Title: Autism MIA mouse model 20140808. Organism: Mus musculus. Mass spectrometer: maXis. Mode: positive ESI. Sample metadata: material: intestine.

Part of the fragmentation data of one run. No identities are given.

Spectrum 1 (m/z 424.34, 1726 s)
136.07	38
148.07	37
150.97	34
180.96	42
184.10	46
195.97	46
217.02	35
227.12	34
238.04	40
240.92	32
242.07	46
242.14	46
262.05	46
281.09	46
285.24	36
288.14	42
299.14	81
312.90	40
329.88	40
330.90	42
331.90	52
341.17	32
344.09	43
356.15	34
357.12	32
358.87	39
363.24	33
364.25	45
364.62	56
385.02	35
388.12	36
389.86	46
395.85	38
420.18	32
424.20	33
424.34	100

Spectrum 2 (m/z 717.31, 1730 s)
56.59	28
84.50	30
99.72	30
124.86	35
180.18	37
200.83	25
201.14	28
212.13	28
253.62	38
286.13	38
290.90	26
299.14	80
300.13	38
301.13	38
302.85	30
343.21	28
422.92	34
431.18	100
449.14	32
499.04	24
502.24	33
560.37	21
583.48	25
585.30	29
586.25	42
606.23	25
607.59	47
625.28	32
628.69	33
639.72	35
653.90	23
656.98	33
657.97	30
702.11	24
714.45	21
717.31	25

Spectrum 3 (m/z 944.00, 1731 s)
146.98	24
167.13	5
236.48	34
420.08	5
420.53	12
422.25	5
456.50	5
554.25	29
574.37	21
580.79	28
623.17	17
644.60	11
680.80	16
700.17	19
711.90	5
726.50	31
730.19	35
742.70	17
785.26	23
813.17	31
817.79	26
822.59	45
824.73	31
838.65	21
844.60	25
850.80	33
859.22	31
869.30	23
892.56	24
906.63	23
929.39	26
940.82	22
943.74	32
943.98	100
944.27	13

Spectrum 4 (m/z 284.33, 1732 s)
82.71	25
126.01	32
129.98	20
138.53	26
144.06	27
157.54	22
176.93	25
201.06	20
221.10	32
222.12	28
223.07	20
230.10	26
234.94	23
236.95	20
241.42	24
242.11	28
242.58	21
242.90	26
244.94	22
245.23	26
245.93	25
249.09	30
251.90	24
254.79	27
256.00	28
260.91	60
261.64	25
268.43	20
268.47	24
268.89	20
268.92	22
268.95	23
270.14	20
272.93	34
282.18	20
284.33	100

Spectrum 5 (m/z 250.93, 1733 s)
85.16	38
98.78	33
120.97	53
122.05	31
131.00	31
137.13	30
157.54	37
162.95	41
165.52	36
166.00	30
169.01	30
183.00	49
185.93	36
200.96	55
204.44	49
204.90	30
206.45	39
206.94	31
207.12	34
209.94	33
212.93	34
214.93	48
216.95	44
217.94	47
220.11	51
222.92	47
224.01	33
229.06	30
230.17	41
230.93	82
234.94	100
239.93	46
240.47	40
248.95	31
249.14	36
251.18	48

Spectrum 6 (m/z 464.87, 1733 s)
157.37	26
159.19	37
173.13	35
174.33	28
184.07	100
191.09	41
250.20	42
254.20	38
290.04	44
291.03	37
297.27	34
331.19	47
332.87	45
339.23	41
347.28	47
367.18	36
367.57	42
369.15	52
389.09	34
394.81	38
396.83	28
407.21	34
419.18	30
424.08	44
424.17	36
424.21	28
424.86	41
426.80	26
428.84	28
430.83	34
440.18	38
444.17	29
447.09	41
449.82	28
450.31	34
459.85	44

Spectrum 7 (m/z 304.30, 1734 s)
64.91	29
91.05	25
151.08	29
154.94	26
176.93	25
179.64	29
194.50	22
197.04	26
198.73	42
212.23	31
212.88	32
216.03	30
227.89	39
229.12	32
243.20	24
243.90	23
245.59	41
246.01	38
253.13	23
255.89	25
257.94	30
263.08	38
263.59	39
263.91	28
268.15	29
268.96	27
269.75	27
272.06	27
272.13	28
274.93	55
281.07	31
281.12	42
301.74	23
302.22	25
302.48	30
304.31	100

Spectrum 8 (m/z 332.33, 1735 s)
89.38	11
111.82	17
156.27	15
166.56	22
174.90	22
188.97	17
213.13	26
215.14	17
233.07	28
235.01	17
245.62	21
249.18	23
259.16	21
261.14	21
271.38	28
288.17	15
288.90	19
289.12	10
290.89	17
292.08	18
292.95	22
293.05	21
296.90	11
300.09	12
302.41	18
303.55	8
308.65	22
311.39	18
313.19	17
313.32	13
314.17	14
315.21	20
322.11	7
332.26	15
332.33	100
332.41	20

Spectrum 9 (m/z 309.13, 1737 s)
75.40	22
85.25	35
104.67	5
105.66	5
109.10	30
114.77	44
140.62	24
152.96	32
183.54	33
186.41	41
213.10	21
233.90	39
241.12	10
242.90	30
258.95	32
261.24	34
263.12	28
265.91	62
266.17	20
269.12	31
270.24	40
276.95	29
284.11	28
287.10	24
287.94	34
289.96	21
290.89	17
298.62	36
309.13	100
309.34	9
309.38	9

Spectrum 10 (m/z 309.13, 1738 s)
48.13	16
50.70	19
62.92	15
73.11	17
106.57	14
112.05	15
128.79	25
144.33	14
160.13	15
188.15	14
209.00	16
231.43	19
233.90	18
235.05	13
236.14	14
242.04	22
246.91	15
257.06	17
259.04	14
261.63	17
265.66	17
266.88	17
268.50	21
270.07	15
270.42	15
271.43	15
272.44	15
281.39	19
288.88	14
289.43	16
290.89	13
293.40	14
293.89	13
307.15	15
309.13	100
309.18	21

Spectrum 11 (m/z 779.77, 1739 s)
68.88	34
154.90	42
238.02	33
277.14	26
299.14	47
309.12	100
309.30	33
310.13	30
321.11	30
321.16	26
366.14	31
387.28	39
428.85	30
460.20	33
485.15	28
486.16	35
573.51	26
575.04	51
583.27	25
586.28	36
606.22	25
607.25	41
607.84	32
625.26	35
631.72	44
637.20	29
641.22	28
666.23	30
673.88	28
676.73	29
694.70	29
704.72	27
718.72	43
760.21	27
761.32	27
777.44	28

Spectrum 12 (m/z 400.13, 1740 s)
81.52	24
109.11	20
110.87	24
233.42	23
287.18	23
299.14	100
299.18	26
300.15	60
302.71	21
304.90	23
311.30	20
312.38	21
315.17	20
319.69	24
320.90	20
321.11	53
321.61	22
321.70	22
325.09	34
325.99	23
330.20	27
337.09	41
343.09	64
353.08	21
355.09	55
355.15	21
361.10	28
361.15	21
361.31	23
366.80	21
370.61	27
375.38	23
380.34	21
398.55	25
400.34	56
400.38	34
